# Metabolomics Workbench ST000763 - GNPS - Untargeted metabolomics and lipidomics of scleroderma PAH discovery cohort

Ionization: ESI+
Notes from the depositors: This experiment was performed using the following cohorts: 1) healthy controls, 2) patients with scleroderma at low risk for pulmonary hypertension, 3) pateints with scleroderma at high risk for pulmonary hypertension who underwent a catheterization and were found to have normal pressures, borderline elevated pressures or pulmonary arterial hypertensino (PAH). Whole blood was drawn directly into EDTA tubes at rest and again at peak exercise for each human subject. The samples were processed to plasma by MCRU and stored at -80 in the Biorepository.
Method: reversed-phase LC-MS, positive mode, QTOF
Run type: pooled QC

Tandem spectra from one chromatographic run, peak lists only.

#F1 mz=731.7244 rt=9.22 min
strong (>30%): 731.7205
medium (5-30%): 74.0981 184.0721 713.7055
weak (<5%): 88.1140 264.2714 311.2930 368.3605 370.3595 431.3547 502.5011 614.6185 671.5823 696.6007 714.6263

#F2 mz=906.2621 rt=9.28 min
strong (>30%): 906.2570
medium (5-30%): 341.0172 355.0691 429.0879
weak (<5%): 147.0648 207.0319 221.0835 266.9991 281.0504 295.1033 369.1215 400.9838 415.0355 489.0528 503.1060 577.1251 651.1443 889.2291

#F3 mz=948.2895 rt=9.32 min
strong (>30%): 948.2852
weak (<5%): 59.0635 100.1092 520.4887 520.5174 687.5494 808.5681 863.6311 866.5640 886.2940 888.5528 888.5930 918.1906 931.5524 931.7752

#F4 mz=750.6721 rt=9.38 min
strong (>30%): 750.6675
medium (5-30%): 88.1133 549.4909
weak (<5%): 451.3782 453.3954 477.3945 479.4104 491.4041 493.4280 505.4271 521.4538 561.4911 563.5039 575.5011 577.5171 589.5208 603.5356 651.6818

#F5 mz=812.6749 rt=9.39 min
strong (>30%): 184.0730 197.0811 795.6305
medium (5-30%): 149.1324 203.1804 237.1119 263.1252 313.2807 467.4084 491.4090 539.4053 573.4866 575.5032 589.5189 627.5317 713.5497 763.5968 777.6165

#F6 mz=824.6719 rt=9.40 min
strong (>30%): 824.6685
medium (5-30%): 520.5081 601.5179
weak (<5%): 102.1285 184.0731 264.2705 501.3966 525.3950 527.4108 537.4852 551.4976 575.4987 603.5309 641.5999 725.7295 764.5929 765.5931 807.6583

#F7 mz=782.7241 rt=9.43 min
strong (>30%): 184.0733
medium (5-30%): 88.0763 88.1134 523.4702 551.5017 599.5020 723.4913 747.6263

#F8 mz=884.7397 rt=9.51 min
strong (>30%): 884.7479
medium (5-30%): 573.4858 575.5013 867.6967
weak (<5%): 88.1131 100.1125 102.1286 184.0733 549.4871 577.5183 587.4661 597.4851 599.5036 600.4969 601.5129 611.4654 625.5139 849.7010

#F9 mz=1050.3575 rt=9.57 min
strong (>30%): 88.1129
medium (5-30%): 88.0770 808.5374 937.5406 990.5745

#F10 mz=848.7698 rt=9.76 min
strong (>30%): 848.7609
medium (5-30%): 100.1130
weak (<5%): 74.0981 83.0872 544.4388 592.4451 594.4582 761.5883 831.8015 845.9825

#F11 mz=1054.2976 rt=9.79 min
strong (>30%): 1054.2920
medium (5-30%): 281.0513 355.0699 429.0882 503.1064
weak (<5%): 147.0651 207.0313 221.0839 266.9983 295.1029 341.0175 369.1212 415.0363 577.1251 1037.2650 1050.9137

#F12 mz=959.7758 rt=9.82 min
strong (>30%): 874.6913 899.6684
medium (5-30%): 59.0633 88.1124 822.4674 823.6816 825.6838 899.7418 900.6711 901.7100 942.8808 950.7164
weak (<5%): 601.5093 824.6697 827.6585 839.6436 874.6403 914.8420

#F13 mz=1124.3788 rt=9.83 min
strong (>30%): 1124.3804
medium (5-30%): 88.1134
weak (<5%): 88.0782 899.7224 1064.7716

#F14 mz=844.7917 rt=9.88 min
strong (>30%): 545.4540 547.4689 549.4861 571.4697 573.4841 599.4993 827.7076
medium (5-30%): 261.2208 263.2368 575.5004 601.5143 809.6991 842.0359
weak (<5%): 211.2051 245.2260 285.2423 337.2734 521.4548

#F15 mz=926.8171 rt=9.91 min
strong (>30%): 926.8048
medium (5-30%): 100.1133
weak (<5%): 55.0575 74.0984 83.0869 600.5054 621.4838 622.4886 645.4794 646.4865 923.7526 923.8491

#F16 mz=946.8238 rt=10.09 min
strong (>30%): 601.5174 625.5168 929.7564
medium (5-30%): 203.1791 269.2258 287.2361 339.2887 599.5020 623.5024 627.5336 647.5017 649.5170 673.5178
weak (<5%): 311.2364 337.2727 361.2733 911.7496 943.7578

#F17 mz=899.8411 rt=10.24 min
strong (>30%): 576.5069 578.5221 599.5029 600.5060 601.5186 602.5214 603.5350 604.5370 626.5225 882.7615
medium (5-30%): 339.2898 575.5034 577.5190 597.4881 598.4913 625.5189 628.5375 864.7519

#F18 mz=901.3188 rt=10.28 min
strong (>30%): 577.5148 578.5184 579.5234 601.5106 627.5238 883.7623
medium (5-30%): 287.2352 313.2699 340.2915 580.5286 596.8602 600.5059 602.5175 603.5314 626.5210 628.5283 884.7687 901.3128

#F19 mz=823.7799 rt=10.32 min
strong (>30%): 524.4746 549.4874 550.4894 552.5048 578.5197
medium (5-30%): 522.4629 523.4704 551.5006 577.5160 606.5489
weak (<5%): 313.2697 521.4562 579.5203 580.5320 821.1265

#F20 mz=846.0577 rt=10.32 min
strong (>30%): 265.2741 548.4661 548.5818 600.5123 758.5508 758.5784
medium (5-30%): 236.2295 588.5912 828.8380

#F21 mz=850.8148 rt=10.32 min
strong (>30%): 551.4976 552.5066 553.5098 576.5062 577.5092
medium (5-30%): 549.4854 550.4915 575.5031 578.5223 579.5243 604.5394 605.5399 833.7476
weak (<5%): 548.4763

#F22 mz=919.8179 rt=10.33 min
strong (>30%): 613.8914 614.8964
medium (5-30%): 88.1135 615.8979
weak (<5%): 612.8876

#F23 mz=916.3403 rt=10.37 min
strong (>30%): 611.8775 612.8845 613.8903 916.3361
medium (5-30%): 610.8722
weak (<5%): 614.8934

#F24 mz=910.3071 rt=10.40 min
strong (>30%): 910.2975
medium (5-30%): 605.8398 606.8516 607.8529 608.8616 609.8681
weak (<5%): 589.5257 599.4952 610.8590 610.8829 611.8604 611.8861 612.8689 612.8974 627.5411 628.5433 817.5090 883.7643

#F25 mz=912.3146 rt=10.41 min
strong (>30%): 912.3120
medium (5-30%): 591.5341 607.8498 608.8591 609.8633 610.8748 611.8763 613.5166 894.8612 895.7728
weak (<5%): 287.2375 565.5179 599.5002 603.5300 612.8832 613.8953 614.6229 625.5182

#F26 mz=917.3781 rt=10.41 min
strong (>30%): 612.8851 613.8912
medium (5-30%): 611.8779 614.8950

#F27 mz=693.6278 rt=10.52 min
strong (>30%): 370.3534 371.3583 372.3623 693.6282
medium (5-30%): 369.3492 676.5972
weak (<5%): 147.1201 161.1354 162.1342 176.1513 234.2294 244.2153 248.2483 258.2286 260.2404 369.1904 633.4694

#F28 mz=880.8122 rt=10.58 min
strong (>30%): 880.8154
medium (5-30%): 578.5226 579.5245 580.5305 581.5358 605.5418 606.5459 607.5502
weak (<5%): 184.0720 551.4952 577.5156 582.5472 583.5484 603.5278 604.5381 608.5725 863.7864 878.0270

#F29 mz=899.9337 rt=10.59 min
strong (>30%): 578.5248 599.5037 600.5101 600.6091 601.5196 602.5253 882.7509
medium (5-30%): 577.5210 602.6211 603.5323 604.5419 625.5253 626.5100 627.5336 812.5917 812.6379 881.8017 882.8620

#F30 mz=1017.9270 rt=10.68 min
strong (>30%): 369.3515 1017.9380
weak (<5%): 102.1294 259.2441 647.5803 649.5709 649.6063 729.6453 737.6805 859.7712 883.7531 917.9088 918.9108 933.7847 935.8155 957.7070 957.7474 959.8019

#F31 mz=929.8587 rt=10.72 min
strong (>30%): 606.5532 607.5660 608.5691 627.5348 628.5372 912.8081
medium (5-30%): 203.1790 269.2254 287.2361 288.2404 341.3055 342.3069 602.5219 605.5486 629.5494 630.5500 632.5679
weak (<5%): 656.5689

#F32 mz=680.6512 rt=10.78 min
strong (>30%): 369.3533 383.3680
medium (5-30%): 663.4575
weak (<5%): 147.1175 161.1321 243.2103 381.3546

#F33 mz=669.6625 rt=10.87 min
strong (>30%): 369.3514 370.3550
weak (<5%): 147.1167 161.1321

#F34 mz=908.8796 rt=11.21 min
strong (>30%): 523.4694 551.5008 607.5623 635.5942 663.6293
medium (5-30%): 579.5400 606.5530 609.5737 691.6582
weak (<5%): 495.4237 605.5651 608.5596 608.5780 626.5064 649.6406 807.5749

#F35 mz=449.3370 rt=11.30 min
strong (>30%): 59.0628 449.3396
medium (5-30%): 350.3488
weak (<5%): 84.0825 88.1134 102.1295 266.1619 283.1414 284.9552 304.1458 308.2158 350.3279 362.1740 366.2030 389.0271 407.1830 407.2288 431.3818

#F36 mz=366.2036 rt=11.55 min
strong (>30%): 88.1131 279.0927 366.2002
medium (5-30%): 201.0461 223.1062 282.1834
weak (<5%): 100.1113 181.0607 279.1846 283.1766 324.1956 331.2491 331.2685 331.9512

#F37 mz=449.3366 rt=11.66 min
strong (>30%): 59.0633 449.3404
medium (5-30%): 350.3427
weak (<5%): 88.1142 102.1280 350.1802 362.2194 366.1761 366.2137 388.9207 407.1978

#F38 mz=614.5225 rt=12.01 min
strong (>30%): 614.5142
medium (5-30%): 100.1123 281.0124 563.3425 579.3755
weak (<5%): 83.0873 252.9848 266.9971 295.0288 309.0437 415.2611 535.2733 549.3253 551.3049 579.5325 597.3824 597.4572

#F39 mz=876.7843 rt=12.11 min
strong (>30%): 577.5169 876.7966
medium (5-30%): 603.5322
weak (<5%): 575.5040 576.5054 578.5251 579.5306 602.5181 859.7634

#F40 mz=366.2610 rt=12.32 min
strong (>30%): 88.1128 279.0931
medium (5-30%): 201.0461 223.1080 366.2607
weak (<5%): 181.0627 282.1802 324.1908 331.2474

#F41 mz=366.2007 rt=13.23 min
strong (>30%): 88.1131 279.0931 366.2004
medium (5-30%): 201.0464
weak (<5%): 223.1080 279.1843 282.1798 324.1918 331.2516 349.2803

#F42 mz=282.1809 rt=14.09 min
strong (>30%): 180.9778 282.1813
medium (5-30%): 84.0821 88.1134 101.9513 102.9680 139.0123 162.0055 181.0582 181.0966 199.1459 223.1077 223.1440 240.1370 240.1637 265.1291 265.1672 265.1884

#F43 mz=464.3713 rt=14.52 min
strong (>30%): 74.0979 464.3732
weak (<5%): 88.1130 381.2094 429.0868 431.0876 447.1174

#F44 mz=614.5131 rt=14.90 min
strong (>30%): 614.5168
medium (5-30%): 100.1130 579.3766
weak (<5%): 83.0867 252.9850 266.9972 281.0146 295.0318 309.0438 521.2584 549.3277 551.3126 561.3566 563.3453 579.5294 597.3906 597.4534

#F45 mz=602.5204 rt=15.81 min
strong (>30%): 88.1129
medium (5-30%): 88.0773
weak (<5%): 212.1384 525.2188 537.2529

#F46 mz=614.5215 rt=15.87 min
strong (>30%): 614.5148
medium (5-30%): 100.1130 563.3445 579.3777
weak (<5%): 83.0868 252.9827 266.9982 281.0151 295.0314 309.0442 521.2591 549.3256 551.3126 579.5305 597.3848 597.4590

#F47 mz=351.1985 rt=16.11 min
strong (>30%): 88.1135 104.9928 127.0865 186.9950 197.1282 263.0546 268.9984
medium (5-30%): 84.0823 247.0441 250.1188 250.1547 267.1469 268.1325 268.1660 298.9152 309.1917 316.9298 333.9577

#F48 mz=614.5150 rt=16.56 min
strong (>30%): 614.5153
medium (5-30%): 100.1127 563.3395 579.3723
weak (<5%): 83.0867 252.9827 267.0010 281.0157 295.0308 309.0444 521.2715 549.3315 551.2969 554.1833 579.5265 597.3898 597.4539 612.5326

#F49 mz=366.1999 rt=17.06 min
strong (>30%): 88.1130 279.0933 366.2007
medium (5-30%): 201.0457 223.1086
weak (<5%): 100.1120 282.1813 324.1910 331.2539

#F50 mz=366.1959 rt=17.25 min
strong (>30%): 88.1129 279.0930 366.2010
medium (5-30%): 201.0458
weak (<5%): 223.1071 324.1979 331.2448

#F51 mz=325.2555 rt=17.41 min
strong (>30%): 88.1129
medium (5-30%): 84.0823 127.0860 196.1416 223.1071 238.1550 242.1861 264.9903 283.1728 308.2606
weak (<5%): 181.0625 208.1678 222.9765 224.1065 241.1231 266.1870 266.9726 308.1665

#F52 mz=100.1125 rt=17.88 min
strong (>30%): 55.0578 83.0872 100.1137
weak (<5%): 53.0418

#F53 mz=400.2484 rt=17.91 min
strong (>30%): 88.1133
medium (5-30%): 74.0991 88.0762 100.1104 271.1451 383.2759
weak (<5%): 271.1559 299.1727 317.1599 382.3036

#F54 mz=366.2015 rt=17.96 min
strong (>30%): 279.0932 366.2022
medium (5-30%): 88.1134 181.0602 201.0459 223.1085 282.1802 283.1681 324.1964
weak (<5%): 84.0816 88.0774 100.1133 127.0857 265.1333 283.1389 296.9156 348.9769 349.2941

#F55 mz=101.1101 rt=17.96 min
strong (>30%): 56.0615 84.0909 101.1133
medium (5-30%): 55.0588 59.0643
weak (<5%): 53.0412 54.0435 58.8879 60.0466 83.0877

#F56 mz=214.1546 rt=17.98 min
strong (>30%): 113.0353 127.0877 155.0805 197.1290 214.1527
medium (5-30%): 84.0818 85.0386 101.1063 131.0791 172.1465
weak (<5%): 59.0593 88.1132 127.0333 130.1027 172.1070 172.9829

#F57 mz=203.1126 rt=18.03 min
strong (>30%): 82.9993 101.0092 143.0550 203.1115
medium (5-30%): 143.0181
weak (<5%): 84.0001 101.9491 101.9736 102.0921 102.9668 111.0068 123.0794 125.0307 128.9535 142.9791 161.0625 161.0984 173.1130

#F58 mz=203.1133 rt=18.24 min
strong (>30%): 82.9987 101.0081 143.0551 203.1106
medium (5-30%): 143.0182 161.0651 161.0955
weak (<5%): 83.9983 98.0983 101.9490 102.0932 111.0020 142.0380 142.9709 151.0734 162.0331 173.1050 186.1112

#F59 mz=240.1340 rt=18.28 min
strong (>30%): 127.0861 240.1347
medium (5-30%): 85.0413 180.9770 198.0897 198.1246 223.1154
weak (<5%): 84.0810 98.9751 149.0225 153.1031 155.1181 158.0134 180.1156 181.1004 195.1280 198.1613 222.1534

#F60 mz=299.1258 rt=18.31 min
strong (>30%): 130.9371 187.0011 243.0654 299.1286
medium (5-30%): 57.0736 96.9522 112.9254 127.0840 156.1048 170.0895 180.9805 212.1370 216.9521 236.9392 257.1418 257.9689 282.1802 282.2207
